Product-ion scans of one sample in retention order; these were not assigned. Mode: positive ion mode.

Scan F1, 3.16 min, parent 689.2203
85.9608 / 23 | 105.0348 / 26 | 159.0414 / 388 | 285.0706 / 28 | 331.0786 / 120
356.0052 / 25 | 381.1306 / 442 | 382.1324 / 48 | 504.5297 / 39 | 689.2192 / 999

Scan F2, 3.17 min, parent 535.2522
135.1161 / 9 | 147.0438 / 18 | 163.0387 / 150 | 181.0468 / 9 | 275.1612 / 9
283.0789 / 21 | 341.0843 / 12 | 343.1000 / 48 | 377.1915 / 61 | 393.2241 / 10
535.2507 / 999

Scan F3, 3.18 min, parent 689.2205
56.9855 / 54 | 64.9417 / 47 | 114.0910 / 55 | 127.0031 / 44 | 147.0440 / 252
159.0415 / 418 | 186.0289 / 55 | 310.0151 / 43 | 331.0779 / 251 | 364.6920 / 45
370.8676 / 51 | 381.1317 / 660 | 382.1339 / 177 | 397.8685 / 54 | 430.5185 / 49
502.5991 / 49 | 518.3116 / 52 | 689.2184 / 999

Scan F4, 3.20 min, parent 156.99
53.9397 / 45 | 72.9377 / 30 | 74.9380 / 186 | 78.9974 / 98 | 92.9483 / 62
97.0078 / 288 | 106.9921 / 645 | 110.0716 / 39 | 115.9641 / 640 | 125.0024 / 999
126.9552 / 72 | 133.9499 / 39 | 133.9745 / 143

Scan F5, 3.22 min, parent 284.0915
269.0677 / 999 | 270.0711 / 117 | 284.0910 / 844

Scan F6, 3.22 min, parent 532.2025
69.0339 / 100 | 83.0495 / 999 | 85.0288 / 216 | 97.0285 / 117 | 99.0444 / 90
105.0336 / 817 | 109.0285 / 663 | 111.0441 / 771 | 127.0388 / 452 | 139.0391 / 38
145.0492 / 96 | 169.0495 / 33 | 233.0807 / 193

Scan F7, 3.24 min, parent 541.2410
68.9084 / 6 | 113.9655 / 6 | 193.0540 / 6 | 233.1522 / 6 | 253.2364 / 5
275.1610 / 7 | 289.0690 / 9 | 349.0895 / 40 | 377.1929 / 11 | 378.1949 / 11
541.2403 / 999

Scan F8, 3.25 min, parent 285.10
269.0680 / 999 | 270.0712 / 335

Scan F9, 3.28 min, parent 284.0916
269.0679 / 999 | 270.0712 / 112 | 284.0913 / 800

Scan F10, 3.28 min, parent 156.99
53.9397 / 58 | 72.9377 / 31 | 74.9380 / 196 | 78.9975 / 104 | 92.9484 / 71
97.0079 / 267 | 106.9921 / 621 | 110.0714 / 43 | 113.9637 / 37 | 115.9641 / 669
125.0025 / 999 | 126.9555 / 66 | 133.9498 / 37 | 133.9745 / 157

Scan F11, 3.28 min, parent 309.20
81.0339 / 78 | 81.0702 / 32 | 85.0288 / 42 | 95.0858 / 41 | 119.0490 / 35
147.0439 / 999 | 148.0468 / 69 | 309.2030 / 994

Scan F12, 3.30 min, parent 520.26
64.0073 / 61 | 64.0109 / 171 | 109.1011 / 34 | 135.1165 / 92 | 147.0438 / 999
148.0471 / 124 | 165.0542 / 32 | 175.1473 / 56

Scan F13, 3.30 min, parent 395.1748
98.0967 / 999 | 99.1000 / 30 | 182.1537 / 189 | 311.1167 / 562 | 312.1202 / 60
395.1743 / 30

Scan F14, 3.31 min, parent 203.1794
55.0549 / 50 | 67.0546 / 70 | 69.0704 / 76 | 81.0705 / 287 | 83.0861 / 40
84.9601 / 465 | 91.0546 / 61 | 93.0700 / 55 | 95.0858 / 468 | 97.1016 / 35
97.9560 / 30 | 105.0701 / 624 | 107.0857 / 192 | 109.1012 / 505 | 119.0853 / 443
120.0891 / 47 | 121.1013 / 248 | 123.1169 / 65 | 133.1010 / 513 | 134.1051 / 36
135.1162 / 29 | 147.1166 / 869 | 159.1170 / 38 | 161.1323 / 306 | 162.9733 / 52
175.1474 / 59 | 180.9835 / 57 | 203.1791 / 999

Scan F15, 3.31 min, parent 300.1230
147.0439 / 51 | 239.0938 / 158 | 253.8803 / 33 | 254.0811 / 66 | 256.0961 / 187
267.0883 / 150 | 268.0955 / 68 | 270.0753 / 999 | 271.0793 / 119 | 284.0914 / 107
285.0988 / 885 | 286.1022 / 95 | 300.1225 / 748

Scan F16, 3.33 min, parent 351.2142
51.1597 / 45 | 56.7106 / 47 | 58.5976 / 48 | 63.7408 / 999 | 65.6126 / 51
90.4670 / 55 | 106.5422 / 54 | 127.0168 / 46 | 319.1865 / 192 | 351.2149 / 395

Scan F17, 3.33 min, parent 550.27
109.1013 / 48 | 135.1164 / 61 | 145.0282 / 207 | 146.0315 / 44 | 177.0544 / 999
178.0579 / 179

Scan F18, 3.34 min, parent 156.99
53.9397 / 45 | 72.9376 / 33 | 74.9380 / 186 | 78.9974 / 96 | 92.9484 / 64
97.0078 / 314 | 106.9921 / 602 | 110.0714 / 42 | 113.9638 / 32 | 114.9660 / 30
115.9641 / 660 | 125.0025 / 999 | 126.9554 / 70 | 133.9498 / 35 | 133.9745 / 148

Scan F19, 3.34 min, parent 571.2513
64.8310 / 69 | 64.8344 / 378 | 70.1687 / 43 | 76.1550 / 42 | 91.2554 / 44
99.9078 / 42 | 153.4146 / 48 | 221.5593 / 49 | 571.2509 / 999

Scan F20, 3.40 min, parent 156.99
53.9398 / 54 | 72.9376 / 43 | 74.9380 / 216 | 78.9975 / 93 | 92.9484 / 79
97.0079 / 292 | 106.9921 / 674 | 110.0715 / 42 | 113.9638 / 39 | 115.9641 / 737
125.0025 / 999 | 126.9553 / 68 | 133.9500 / 39 | 133.9745 / 185

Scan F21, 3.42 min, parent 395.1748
64.9210 / 46 | 98.0966 / 999 | 99.0999 / 32 | 182.1537 / 172 | 311.1167 / 555
312.1195 / 66

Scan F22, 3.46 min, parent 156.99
53.9397 / 51 | 72.9377 / 32 | 74.9380 / 209 | 78.9974 / 100 | 92.9482 / 65
97.0078 / 280 | 106.9921 / 595 | 110.0713 / 42 | 113.9635 / 34 | 115.9641 / 704
125.0024 / 999 | 126.9553 / 72 | 133.9500 / 35 | 133.9745 / 170

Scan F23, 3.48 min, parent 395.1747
98.0966 / 999 | 99.1000 / 46 | 182.1536 / 135 | 311.1166 / 518 | 312.1204 / 54

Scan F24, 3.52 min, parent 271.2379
79.0548 / 34 | 85.1014 / 44 | 102.1278 / 377 | 107.0858 / 59 | 124.1123 / 267
125.0960 / 51 | 152.1067 / 258 | 153.1100 / 40 | 170.1173 / 999 | 213.0914 / 31
226.2146 / 41 | 254.2097 / 113 | 271.2393 / 31

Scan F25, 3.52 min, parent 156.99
53.9397 / 54 | 72.9376 / 41 | 74.9380 / 236 | 78.9974 / 111 | 92.9484 / 74
97.0078 / 293 | 106.9921 / 652 | 110.0714 / 46 | 113.9636 / 33 | 115.9641 / 699
125.0024 / 999 | 126.9552 / 62 | 133.9500 / 34 | 133.9744 / 162

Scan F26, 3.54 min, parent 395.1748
64.0041 / 64 | 64.0078 / 40 | 98.0966 / 999 | 99.1000 / 35 | 182.1539 / 158
311.1167 / 520 | 312.1196 / 50 | 395.1741 / 31

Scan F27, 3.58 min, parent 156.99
53.9397 / 50 | 72.9376 / 44 | 74.9380 / 258 | 78.9974 / 105 | 92.9483 / 93
97.0078 / 316 | 106.9920 / 689 | 110.0713 / 45 | 113.9637 / 36 | 114.9662 / 37
115.9641 / 894 | 125.0024 / 999 | 126.9553 / 78 | 133.9500 / 34 | 133.9744 / 216

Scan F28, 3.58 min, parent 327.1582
81.0702 / 35 | 89.0599 / 43 | 103.0542 / 108 | 121.0648 / 48 | 123.0803 / 38
131.0492 / 238 | 133.0645 / 452 | 135.0800 / 141 | 137.0594 / 999 | 138.0631 / 43
145.0644 / 54 | 151.0750 / 109 | 163.0750 / 805 | 164.0787 / 39 | 175.0736 / 35
235.1119 / 43

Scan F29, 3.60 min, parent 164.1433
55.9351 / 49 | 64.0064 / 67 | 64.0102 / 32 | 72.9376 / 153 | 84.9599 / 40
90.9480 / 95 | 107.0855 / 24 | 113.9637 / 609 | 123.9544 / 25 | 131.9740 / 173
140.9724 / 23 | 147.0438 / 31 | 164.1430 / 999

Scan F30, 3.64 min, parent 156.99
53.9397 / 48 | 72.9376 / 36 | 74.9380 / 246 | 78.9974 / 106 | 92.9483 / 88
97.0078 / 314 | 106.9921 / 666 | 110.0713 / 41 | 113.9636 / 36 | 114.9658 / 37
115.9641 / 904 | 125.0025 / 999 | 126.9554 / 78 | 133.9500 / 44 | 133.9745 / 189

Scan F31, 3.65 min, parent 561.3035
64.7391 / 137 | 64.7428 / 160 | 77.8661 / 38 | 88.9809 / 35 | 123.1096 / 37
126.4359 / 38 | 138.6796 / 39 | 234.6579 / 41 | 561.3025 / 999

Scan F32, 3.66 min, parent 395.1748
64.0089 / 132 | 98.0967 / 999 | 182.1535 / 192 | 311.1167 / 558 | 312.1203 / 51

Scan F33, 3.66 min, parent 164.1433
55.9350 / 58 | 72.9376 / 138 | 81.0702 / 23 | 90.9480 / 91 | 95.0491 / 24
100.0243 / 31 | 107.0856 / 34 | 113.9637 / 550 | 119.0853 / 27 | 131.9741 / 177
164.1430 / 999

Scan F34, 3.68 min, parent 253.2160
55.0548 / 469 | 57.0704 / 276 | 67.0547 / 408 | 69.0704 / 999 | 71.0860 / 74
79.0546 / 165 | 81.0703 / 930 | 83.0859 / 858 | 91.0545 / 139 | 93.0701 / 400
95.0858 / 802 | 97.0651 / 223 | 97.1013 / 704 | 105.0701 / 193 | 107.0856 / 235
109.1013 / 588 | 111.0805 / 189 | 111.1170 / 187 | 119.0854 / 248 | 121.1011 / 478
123.1171 / 212 | 133.1010 / 348 | 135.1167 / 520 | 137.0960 / 131 | 147.1166 / 262
161.1322 / 192 | 175.1486 / 73 | 217.1952 / 208

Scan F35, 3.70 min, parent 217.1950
55.0548 / 60 | 57.0705 / 70 | 67.0549 / 173 | 69.0704 / 75 | 79.0547 / 146
81.0704 / 291 | 83.0859 / 102 | 91.0546 / 181 | 93.0702 / 279 | 95.0859 / 370
105.0702 / 238 | 107.0859 / 247 | 109.1014 / 356 | 119.0856 / 456 | 121.1013 / 456
123.1170 / 115 | 133.1012 / 579 | 135.1168 / 529 | 147.1168 / 517 | 148.1201 / 66
149.1318 / 91 | 157.0111 / 86 | 157.1012 / 58 | 159.1167 / 72 | 161.1324 / 470
175.1481 / 245 | 189.1637 / 81 | 217.1950 / 999

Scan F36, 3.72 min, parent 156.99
53.9398 / 48 | 72.9376 / 49 | 74.9381 / 281 | 78.9975 / 113 | 92.9485 / 107
97.0079 / 259 | 106.9922 / 605 | 110.0716 / 45 | 113.9638 / 42 | 114.9653 / 30
115.9642 / 999 | 125.0026 / 901 | 126.9554 / 72 | 133.9503 / 37 | 133.9746 / 243

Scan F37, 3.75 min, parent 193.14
72.0449 / 39 | 100.0759 / 77 | 119.0492 / 999 | 120.0525 / 166 | 193.1416 / 131

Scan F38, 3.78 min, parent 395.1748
57.0704 / 37 | 98.0966 / 999 | 99.0998 / 48 | 182.1536 / 157 | 311.1167 / 533
312.1191 / 40

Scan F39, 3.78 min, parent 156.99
53.9397 / 51 | 72.9376 / 47 | 74.9380 / 284 | 78.9974 / 108 | 92.9484 / 96
97.0078 / 299 | 106.9921 / 621 | 110.0713 / 42 | 113.9637 / 41 | 114.9660 / 30
115.9641 / 975 | 125.0025 / 999 | 126.9553 / 61 | 133.9501 / 32 | 133.9745 / 240

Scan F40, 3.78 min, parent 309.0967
67.0547 / 44 | 69.0340 / 41 | 84.9599 / 32 | 85.0287 / 138 | 93.0703 / 49
105.0336 / 999 | 114.0915 / 43 | 127.0387 / 154 | 147.0436 / 89 | 222.9974 / 37
229.2196 / 37

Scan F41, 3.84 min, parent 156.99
53.9397 / 38 | 64.0570 / 37 | 72.9376 / 37 | 74.9380 / 296 | 78.9974 / 114
92.9484 / 105 | 97.0079 / 280 | 106.9921 / 608 | 110.0714 / 45 | 113.9638 / 40
114.9667 / 34 | 115.9641 / 999 | 125.0025 / 965 | 126.9554 / 56 | 133.9503 / 34
133.9745 / 240

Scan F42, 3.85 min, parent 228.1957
55.0549 / 190 | 67.0547 / 300 | 69.0704 / 210 | 81.0703 / 486 | 83.0859 / 472
85.0653 / 51 | 88.0760 / 47 | 91.0546 / 39 | 93.0700 / 134 | 95.0858 / 999
96.0893 / 37 | 97.0651 / 31 | 97.1013 / 231 | 105.0703 / 45 | 107.0856 / 60
109.1013 / 664 | 111.0806 / 49 | 119.0855 / 144 | 121.1013 / 46 | 123.1166 / 57
133.1010 / 126 | 147.1154 / 69 | 149.1317 / 33 | 151.1474 / 30 | 175.1481 / 230
176.1514 / 35 | 183.0811 / 32 | 212.0648 / 200

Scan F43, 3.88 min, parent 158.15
55.9350 / 591 | 57.0705 / 67 | 70.9584 / 35 | 72.9376 / 84 | 73.9454 / 49
76.9333 / 80 | 78.9974 / 112 | 88.9687 / 102 | 89.9401 / 39 | 90.9480 / 134
97.0078 / 302 | 102.0915 / 259 | 106.9921 / 656 | 107.9505 / 115 | 114.9715 / 106
117.9350 / 38 | 117.9595 / 270 | 125.0024 / 999 | 125.9609 / 94 | 128.9506 / 724
135.9451 / 377 | 135.9695 / 58 | 146.9611 / 267 | 153.9556 / 174 | 158.1537 / 599

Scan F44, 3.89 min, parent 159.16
55.9351 / 830 | 57.0705 / 282 | 70.9584 / 52 | 72.9376 / 121 | 73.9454 / 70
76.9334 / 105 | 88.9688 / 141 | 89.9402 / 56 | 90.9480 / 181 | 94.9437 / 35
97.0079 / 59 | 102.0916 / 999 | 103.0948 / 96 | 105.9351 / 43 | 106.9921 / 99
107.9506 / 176 | 113.9637 / 68 | 114.9716 / 138 | 117.9349 / 45 | 117.9596 / 330
125.0025 / 141 | 125.9610 / 124 | 128.9507 / 986 | 135.9452 / 528 | 135.9697 / 95
146.9611 / 393 | 153.9557 / 248 | 159.1572 / 375

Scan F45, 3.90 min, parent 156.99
53.9397 / 38 | 57.0705 / 244 | 72.9376 / 38 | 74.9380 / 270 | 78.9975 / 80
92.9485 / 100 | 97.0079 / 254 | 102.0916 / 999 | 106.9922 / 542 | 110.0713 / 39
113.9638 / 35 | 115.9642 / 905 | 125.0025 / 855 | 126.9556 / 50 | 133.9746 / 209

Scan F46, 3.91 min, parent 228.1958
55.0549 / 200 | 57.0705 / 53 | 67.0548 / 290 | 69.0705 / 196 | 79.0547 / 41
81.0703 / 414 | 83.0859 / 384 | 85.0653 / 71 | 91.0546 / 42 | 93.0702 / 104
95.0858 / 999 | 96.0891 / 59 | 97.0653 / 87 | 97.1015 / 278 | 107.0857 / 64
109.1013 / 585 | 111.0806 / 63 | 119.0855 / 100 | 123.0803 / 44 | 123.1168 / 80
133.1011 / 124 | 135.1167 / 46 | 137.0961 / 61 | 147.1168 / 52 | 151.1482 / 48
175.1479 / 217 | 210.1852 / 45 | 212.0658 / 102

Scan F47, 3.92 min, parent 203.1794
55.0548 / 28 | 69.0705 / 42 | 81.0702 / 189 | 82.9244 / 22 | 83.0860 / 30
84.9601 / 321 | 91.0546 / 38 | 93.0701 / 124 | 95.0858 / 502 | 102.9708 / 36
105.0701 / 190 | 107.0857 / 289 | 109.1013 / 404 | 119.0856 / 575 | 121.1016 / 165
123.1169 / 99 | 133.1012 / 276 | 134.1034 / 31 | 134.9619 / 32 | 135.1166 / 37
147.1166 / 541 | 148.1198 / 29 | 157.8510 / 24 | 161.1321 / 211 | 162.9731 / 105
175.1479 / 199 | 180.9838 / 151 | 203.1792 / 999

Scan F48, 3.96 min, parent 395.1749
57.0705 / 32 | 98.0966 / 999 | 182.1537 / 171 | 311.1165 / 549 | 312.1185 / 48

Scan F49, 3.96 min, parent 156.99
53.9397 / 43 | 57.0705 / 39 | 72.9376 / 41 | 74.9380 / 294 | 78.9974 / 95
92.9483 / 96 | 97.0079 / 288 | 102.0915 / 141 | 106.9921 / 627 | 110.0714 / 42
113.9637 / 38 | 115.9641 / 961 | 125.0025 / 999 | 126.9554 / 66 | 133.9501 / 36
133.9745 / 232

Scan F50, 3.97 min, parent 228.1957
55.0548 / 186 | 67.0548 / 402 | 69.0704 / 207 | 71.0497 / 43 | 71.0858 / 37
81.0704 / 451 | 83.0859 / 446 | 93.0702 / 47 | 95.0857 / 999 | 96.0890 / 42
97.1013 / 256 | 105.0700 / 50 | 107.0860 / 48 | 109.1013 / 620 | 111.0810 / 45
119.0852 / 84 | 121.0662 / 43 | 123.1167 / 47 | 133.1012 / 151 | 142.9505 / 50
149.1311 / 39 | 163.9394 / 57 | 175.1479 / 254 | 212.0644 / 83

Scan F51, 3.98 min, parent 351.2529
67.0547 / 391 | 79.0547 / 475 | 81.0703 / 561 | 91.0546 / 316 | 93.0702 / 681
95.0857 / 450 | 105.0700 / 637 | 107.0858 / 565 | 109.1014 / 226 | 119.0856 / 746
121.1011 / 584 | 131.0855 / 303 | 133.1012 / 815 | 135.1166 / 525 | 143.0853 / 97
145.1014 / 378 | 147.1167 / 863 | 149.1321 / 346 | 157.1013 / 197 | 159.1169 / 354
161.1325 / 652 | 171.1173 / 285 | 173.1320 / 229 | 175.1482 / 263 | 185.1328 / 226
199.1490 / 152 | 241.1939 / 329 | 259.2053 / 999

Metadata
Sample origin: Euphorbiaceae
MS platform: Q-Exactive Plus
Preparation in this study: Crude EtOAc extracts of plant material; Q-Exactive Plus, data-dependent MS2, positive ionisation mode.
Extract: ethyl acetate
Setting: New Caledonia
Method: Q-Exactive Plus, ddMS2, positive mode
Material: plant crude extract
Study: New Caledonian Euphorbiaceae part1
Accession: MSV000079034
